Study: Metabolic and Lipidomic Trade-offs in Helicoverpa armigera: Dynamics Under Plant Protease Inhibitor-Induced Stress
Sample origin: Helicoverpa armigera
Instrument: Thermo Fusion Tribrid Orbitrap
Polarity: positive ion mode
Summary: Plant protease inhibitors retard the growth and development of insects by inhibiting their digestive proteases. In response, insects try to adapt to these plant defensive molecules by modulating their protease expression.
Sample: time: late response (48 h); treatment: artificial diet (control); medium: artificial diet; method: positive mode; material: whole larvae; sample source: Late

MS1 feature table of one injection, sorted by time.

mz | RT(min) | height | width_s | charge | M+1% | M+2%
261.143 | 0.65 | 2.8e5 | 13 | - | - | -
375.127 | 0.65 | 2.6e5 | 13 | 1 | 19 | -
365.155 | 0.65 | 1.3e5 | 9 | - | - | -
409.181 | 0.65 | 1.1e5 | 7 | - | - | -
299.098 | 0.65 | 1.1e5 | 7 | - | - | -
269.159 | 0.65 | 1.1e5 | 15 | - | - | -
413.083 | 0.65 | 1.1e5 | 7 | - | - | -
252.972 | 0.65 | 1.0e5 | 7 | - | - | -
435.161 | 0.65 | 9.6e4 | 7 | - | - | -
288.190 | 0.65 | 9.2e4 | 11 | - | - | -
453.206 | 0.65 | 9.1e4 | 9 | - | - | -
332.108 | 0.65 | 8.1e4 | 7 | - | - | -
300.200 | 0.65 | 7.8e4 | 11 | - | - | -
331.232 | 0.65 | 7.7e4 | 9 | - | - | -
324.130 | 0.65 | 7.4e4 | 7 | - | - | -
497.232 | 0.65 | 6.8e4 | 7 | - | - | -
378.200 | 0.65 | 6.2e4 | 9 | - | - | -
272.158 | 0.65 | 6.1e4 | 10 | - | - | -
328.184 | 0.65 | 6.0e4 | 12 | - | - | -
385.242 | 0.65 | 5.6e4 | 9 | - | - | -
295.163 | 0.65 | 5.3e4 | 7 | - | - | -
373.278 | 0.65 | 5.1e4 | 7 | - | - | -
287.158 | 0.65 | 5.1e4 | 14 | - | - | -
359.263 | 0.65 | 4.9e4 | 7 | - | - | -
270.190 | 0.65 | 4.8e4 | 9 | - | - | -
344.225 | 0.65 | 4.7e4 | 9 | - | - | -
467.237 | 0.65 | 4.4e4 | 7 | - | - | -
417.053 | 0.65 | 4.1e4 | 8 | - | - | -
283.049 | 0.68 | 6.2e5 | 11 | 1 | 10 | -
572.244 | 0.68 | 5.8e5 | 11 | 1 | 29 | -
263.137 | 0.68 | 2.3e5 | 11 | - | - | -
449.167 | 0.68 | 2.0e5 | 9 | - | - | -
265.127 | 0.68 | 2.0e5 | 13 | - | - | -
610.200 | 0.68 | 1.6e5 | 9 | - | - | -
387.152 | 0.68 | 1.5e5 | 16 | - | - | -
255.216 | 0.68 | 1.5e5 | 13 | - | - | -
239.147 | 0.68 | 1.1e5 | 13 | - | - | -
601.174 | 0.68 | 1.1e5 | 7 | - | - | -
497.259 | 0.68 | 1.1e5 | 11 | - | - | -
326.205 | 0.68 | 1.1e5 | 13 | - | - | -
